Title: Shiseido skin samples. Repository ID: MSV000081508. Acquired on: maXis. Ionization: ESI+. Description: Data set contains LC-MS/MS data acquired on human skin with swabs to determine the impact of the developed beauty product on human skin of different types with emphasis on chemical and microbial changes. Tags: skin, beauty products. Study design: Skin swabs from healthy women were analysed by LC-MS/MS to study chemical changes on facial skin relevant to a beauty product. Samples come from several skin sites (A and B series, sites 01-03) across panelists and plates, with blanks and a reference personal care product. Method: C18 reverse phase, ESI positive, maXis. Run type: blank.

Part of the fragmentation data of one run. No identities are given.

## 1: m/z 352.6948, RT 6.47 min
86.0961=23.39|151.0394=17.54|184.0701=38.60|185.0937=17.54
192.1589=34.50|209.0477=16.08|209.0592=18.71|222.0885=26.61
232.1305=19.30|233.0601=16.37|235.8573=26.03|245.0742=100.00
246.0674=24.27|247.0870=23.68|254.8749=15.21|263.0790=87.70
264.0875=15.50|273.1176=21.06|281.0954=22.80|283.2748=18.13
290.8894=15.78|298.2250=23.39|307.1013=16.66|321.6905=28.37
322.1936=21.06|331.2140=21.35|335.2000=16.37|341.1518=38.60

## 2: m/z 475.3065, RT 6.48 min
89.0627=22.50|179.1456=9.61|183.0754=13.29|222.0783=12.37
223.0637=12.63|251.9180=13.95|280.0808=12.37|297.9958=10.66
311.9197=14.07|313.9239=12.10|328.1578=11.05|343.1461=15.66
352.8723=15.14|368.8732=18.29|371.3775=15.66|373.0465=13.29
385.2401=13.42|398.3465=13.16|407.1918=9.87|432.1618=11.98
434.8059=16.97|460.3071=11.32|465.8347=10.92|472.2959=23.29
472.7968=35.13|473.2842=12.77|473.3465=21.84|475.3071=100.00

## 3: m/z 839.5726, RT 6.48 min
127.1107=2.42|239.1798=2.10|255.1693=3.14|273.1447=1.98
303.1457=2.13|305.1848=2.60|410.8494=1.98|412.0840=2.13
473.2835=2.87|547.7686=2.48|553.3505=2.24|573.2534=2.30
579.2742=2.45|596.7764=2.33|621.2214=2.66|624.3169=2.69
627.1796=2.69|643.1846=2.39|657.5759=1.98|670.3754=2.60
682.7571=2.06|693.7540=3.80|701.8589=2.37|735.7074=1.95
765.2354=2.96|791.4602=2.01|837.5349=2.13|839.5733=100.00

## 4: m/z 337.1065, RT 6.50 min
122.1098=2.82|149.0956=14.73|189.0357=12.54|209.1150=10.03
223.1685=15.83|227.0584=11.60|255.0113=7.84|271.0386=8.94
272.8939=19.91|278.2173=15.99|289.3449=2.98|293.0187=5.49
296.3223=2.51|297.9271=3.92|301.1619=6.59|307.9082=14.89
322.9149=14.42|328.8963=5.64|330.6897=11.91|337.1073=100.00

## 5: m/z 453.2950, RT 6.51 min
131.0517=16.00|134.0883=19.57|201.1654=17.20|202.9498=19.57
223.0894=21.34|224.0026=12.65|251.0854=18.18|267.2122=13.24
282.8528=16.41|291.0229=14.23|309.1947=11.86|314.8026=12.65
325.1451=24.11|350.8612=17.20|351.2053=15.81|353.8792=23.91
359.8754=12.84|366.7902=19.37|399.3667=16.80|415.3127=16.60
429.3265=20.95|433.5198=13.05|433.8942=12.45|439.1660=17.20
450.2870=32.62|450.8094=25.29|451.2059=28.27|453.2964=100.00

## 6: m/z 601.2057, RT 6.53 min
133.0859=14.11|199.0981=12.34|233.0743=19.02|234.0829=15.31
271.2622=14.42|278.1271=11.89|381.0905=24.67|382.1126=14.42
405.2603=16.05|424.0983=14.11|426.8542=14.42|466.8605=13.96
472.2655=12.93|475.8713=16.49|476.8502=17.24|479.1799=13.67
522.7754=12.63|532.1177=13.82|544.0020=15.00|550.2127=17.98
552.4250=22.44|553.2420=12.04|555.2954=12.04|559.0870=13.82
573.2960=13.07|583.2452=16.78|591.2831=15.89|601.2026=100.00

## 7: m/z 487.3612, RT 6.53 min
109.1076=2.24|177.1080=2.44|179.0015=2.85|207.0657=2.82
215.9223=2.66|231.0544=2.24|234.9882=2.77|244.9086=3.16
247.1390=2.41|248.8679=2.71|254.0753=2.41|258.1046=2.99
362.2131=2.24|380.0881=2.30|390.8674=2.71|409.3066=2.44
417.1546=2.22|428.8435=2.30|429.2848=2.58|435.8399=3.57
437.1766=2.46|442.8248=2.69|457.7480=3.60|458.7990=2.52
462.2833=3.49|466.1492=3.30|485.3076=3.74|487.3600=100.00

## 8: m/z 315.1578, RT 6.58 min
149.0578=12.40|233.0825=5.14|245.0911=16.06|247.0900=4.33
257.8839=4.92|265.0984=5.06|277.0870=6.60|303.6921=7.70
313.1618=3.67|313.2217=4.40|315.1576=100.00

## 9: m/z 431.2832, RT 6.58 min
95.0838=25.24|165.0932=20.87|223.0979=21.89|227.0587=40.41
240.9797=31.64|248.1166=26.93|260.9580=45.46|267.1921=29.64
278.0056=29.30|284.8890=42.09|289.1808=33.01|293.2837=21.22
293.8206=23.57|323.8809=34.01|334.0702=21.22|348.8580=26.61
357.2354=26.27|379.1570=39.72|385.3116=22.90|389.7184=22.56
397.8370=30.30|399.6549=38.38|413.1918=23.57|415.1792=22.56
421.2402=23.90|429.0440=24.24|429.3154=42.09|431.2817=100.00

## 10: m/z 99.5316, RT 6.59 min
79.0171=27.54|82.0089=17.90|88.0229=100.00|97.0047=12.63
97.0293=72.80

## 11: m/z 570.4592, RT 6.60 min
221.1563=13.93|256.8772=15.55|272.2695=15.01|272.8940=15.73
290.8879=14.83|298.1595=12.84|310.9005=14.10|311.2488=13.20
323.1493=12.12|327.0142=13.20|339.1356=14.10|351.2890=12.30
352.2633=11.93|371.2333=18.81|383.2491=24.77|390.8483=13.02
411.2573=15.92|433.1965=15.73|435.1762=14.65|436.7483=12.48
437.3543=14.47|544.1058=13.02|553.4279=23.33|554.4271=20.97
555.4296=13.75|559.9612=18.26|568.8165=12.84|570.4585=100.00

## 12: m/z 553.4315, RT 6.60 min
195.1290=65.09|226.8972=71.80|236.0681=42.94|291.8975=42.94
309.1988=59.75|332.8510=48.99|341.3941=57.72|379.8839=42.94
394.2226=71.14|395.2548=30.21|421.1967=28.86|426.7801=96.65
428.0735=67.12|438.8553=40.29|452.7813=49.69|458.1482=36.91
466.3207=73.83|494.5437=39.61|518.7883=54.37|524.3378=42.94
526.8402=51.01|532.6094=48.32|535.3827=68.45|539.4115=34.91
550.3380=40.29|550.3853=50.35|551.2687=100.00|551.3191=33.56

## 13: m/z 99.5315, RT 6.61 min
79.0194=56.88|82.0127=20.23|82.8713=6.98|88.0231=100.00
91.0228=14.78|93.0280=7.25|97.0095=12.41|97.0286=95.65

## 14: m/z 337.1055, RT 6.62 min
131.0895=13.56|151.0975=17.65|184.9465=7.34|239.1656=6.49
254.8806=9.04|258.9971=11.44|290.8884=7.34|296.3265=8.05
297.8971=12.99|298.8910=11.58|316.9143=5.51|326.8281=5.65
335.2773=10.88|337.1048=100.00

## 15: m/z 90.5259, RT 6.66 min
77.5132=45.04|79.0169=100.00|88.0223=72.51

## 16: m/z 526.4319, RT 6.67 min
133.0922=32.76|141.1625=24.35|211.1175=26.37|239.1507=23.47
251.9045=24.06|253.1055=27.25|287.0840=19.13|325.1992=19.42
348.7622=18.84|349.8953=32.47|351.8788=23.77|435.0631=27.25
447.8493=23.19|454.0988=28.42|465.2911=25.81|472.7985=23.47
485.8037=27.54|487.1170=22.61|506.8019=25.22|506.8452=20.87
507.1634=26.10|507.5156=39.43|507.9968=23.77|509.3990=100.00
510.4117=40.58|519.0003=28.12|523.3531=42.90|526.4268=89.26

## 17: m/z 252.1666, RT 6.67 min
99.9865=47.02|151.1455=36.33|158.9400=50.00|161.0690=49.40
193.1605=60.14|198.9322=51.19|214.9280=51.79|222.0888=47.02
230.9242=57.16|233.0114=58.94|236.1483=51.19|239.9343=47.61
240.9385=99.40|241.9361=39.29|248.9367=100.00|249.9389=40.48

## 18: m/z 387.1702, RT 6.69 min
97.1004=13.31|110.9760=13.17|149.0447=12.07|169.0682=12.21
172.9874=15.22|203.0779=10.70|219.0529=16.05|221.0656=36.35
221.1075=11.11|247.0468=23.05|259.1247=22.63|277.1306=31.42
290.3587=11.52|316.8242=12.21|319.1817=13.17|321.1273=10.70
325.1992=33.20|329.8887=13.31|331.0999=13.85|339.1299=28.81
349.1083=12.62|360.1785=10.42|360.8666=13.85|361.8692=18.25
366.7142=11.80|384.7354=12.35|385.2971=47.88|387.1720=100.00

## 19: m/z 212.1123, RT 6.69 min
100.9906=27.03|110.9744=31.45|128.9869=27.42|131.0361=26.22
132.0414=23.39|134.9406=26.61|146.9939=100.00|149.0643=27.03
154.0511=40.72|165.0103=33.47|167.0622=81.84|172.9702=74.17
183.0325=26.22|190.9893=57.67|194.9763=27.83|195.9167=15.72
200.9431=10.89|203.0542=8.47|205.0772=54.83|208.9994=50.39

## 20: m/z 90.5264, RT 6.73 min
79.0167=35.16|80.0339=29.39|88.0224=100.00

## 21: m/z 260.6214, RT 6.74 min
165.0182=100.00|166.9335=40.50|174.9486=51.76|174.9839=23.94
190.9483=57.37|192.9525=36.28|193.0595=36.28|209.9509=20.78
210.9683=55.27|211.9737=22.53|221.9219=25.34|226.9599=29.22
228.9736=33.81|229.0158=24.29|242.9492=24.29|246.9917=88.04
249.0177=92.63|249.1431=25.34|254.9526=23.60|257.0397=20.42

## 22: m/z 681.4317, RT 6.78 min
170.9931=6.14|186.1413=8.17|188.1530=6.06|211.1005=5.29
267.0660=6.53|323.9082=8.32|367.1839=5.60|448.3223=7.93
452.8365=7.31|464.0755=8.55|469.2542=7.86|490.7713=6.69
496.3382=5.21|506.3580=5.29|532.3388=11.43|537.7800=6.38
576.2888=7.46|583.6432=6.38|586.7883=7.00|607.3127=6.69
612.7154=5.44|615.7003=5.60|628.9082=5.68|634.2097=9.64
678.4928=22.01|679.3969=9.48|679.4941=23.25|681.4318=100.00

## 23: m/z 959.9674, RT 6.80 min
95.0512=16.49|225.1570=10.52|269.2104=13.61|331.1641=23.10
369.2047=10.72|517.2728=13.82|543.3334=13.61|639.2003=14.64
672.7145=13.20|682.7721=14.84|735.7852=17.11|746.9958=19.80
777.4423=13.82|790.6483=11.76|817.8436=14.43|827.9816=23.10
838.3051=19.80|856.1414=14.64|858.6062=18.35|861.1899=11.76
894.9916=18.97|900.1017=14.43|921.1975=14.84|930.7617=28.86
956.6390=12.99|957.6018=14.84|958.0927=22.68|959.9658=100.00

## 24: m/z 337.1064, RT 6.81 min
94.0152=14.07|149.0337=14.07|224.8949=100.00|245.0630=28.14
249.0384=31.26|262.8651=62.52|272.8828=22.67|274.2175=13.28
278.1636=77.36|290.8896=80.52|293.1423=22.67|297.9000=59.39
306.9094=56.27|308.9072=90.67|312.0719=79.70|312.9600=55.49
323.8932=57.03|329.2028=71.88|330.8447=65.64|333.0432=90.67
334.7545=13.28|335.2895=58.61

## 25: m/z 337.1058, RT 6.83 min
93.0685=18.62|140.9538=12.46|206.0719=2.84|224.9359=20.67
254.8750=11.04|255.2967=2.84|273.8889=15.45|284.8763=6.62
305.8892=15.93|307.1543=10.10|308.8972=9.47|311.9861=9.94
327.8879=19.08|337.1029=100.00

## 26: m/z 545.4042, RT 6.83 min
109.1143=7.37|123.0415=7.02|207.0987=5.12|221.0945=5.19
259.1618=6.11|261.1451=5.97|282.1037=5.69|303.8663=7.23
317.3749=5.26|323.8977=6.18|343.6747=6.74|368.8688=5.47
374.8504=8.07|400.2443=6.32|408.7368=6.25|410.2260=6.32
415.1849=5.40|421.3322=5.62|426.7186=6.67|429.8502=7.93
446.1219=5.47|449.8211=6.25|465.2247=5.19|500.4900=5.26
507.9906=7.02|512.3043=5.40|520.2928=5.47|545.3997=100.00

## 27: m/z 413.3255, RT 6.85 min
95.1007=3.59|109.0976=4.26|123.1142=8.67|161.1335=4.57
174.1303=4.11|185.1295=4.62|191.1525=3.23|209.1232=5.85
215.0603=3.49|217.0734=3.08|248.0576=3.44|290.9474=3.85
291.0844=3.59|299.0841=3.54|315.2598=4.16|323.2589=4.82
332.8571=3.03|351.8794=4.06|368.3697=4.98|371.1170=4.57
377.3223=5.65|380.1134=4.06|382.6915=3.54|386.8823=3.75
390.2124=4.31|392.9914=5.39|395.3714=5.18|413.3245=100.00

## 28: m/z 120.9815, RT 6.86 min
84.9607=100.00|84.9845=9.63|85.9628=11.83|102.9706=47.46
120.9822=37.33

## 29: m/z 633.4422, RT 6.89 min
243.0282=9.97|275.2355=7.83|317.1676=6.81|319.1499=6.81
323.0143=8.76|329.1630=7.36|337.2014=10.91|338.1170=6.99
345.1651=6.24|353.3700=6.71|375.2274=6.81|379.8938=7.27
380.8912=7.64|389.2810=6.24|390.8219=6.90|420.8363=6.81
427.3400=9.04|435.3205=8.76|436.0207=11.46|470.7940=6.52
527.8033=9.32|536.2943=11.37|544.8553=6.99|548.5918=6.43
594.7626=10.72|630.2448=8.20|631.4081=14.54|633.4495=100.00

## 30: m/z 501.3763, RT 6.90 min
165.1248=5.86|233.0764=4.64|249.0700=4.64|252.8736=8.97
254.1344=9.74|261.1932=6.62|273.8485=4.71|302.1853=4.94
315.2579=6.92|324.3600=7.07|337.2043=6.77|362.9341=5.63
369.2925=3.96|387.0195=5.78|398.8659=4.87|399.3444=6.77
399.8570=6.62|399.9774=4.71|405.0430=4.56|412.3663=6.54
427.2875=5.02|438.8283=5.70|439.0234=5.78|450.3058=4.03
486.1152=5.86|494.1181=4.11|499.3764=12.09|501.3744=100.00
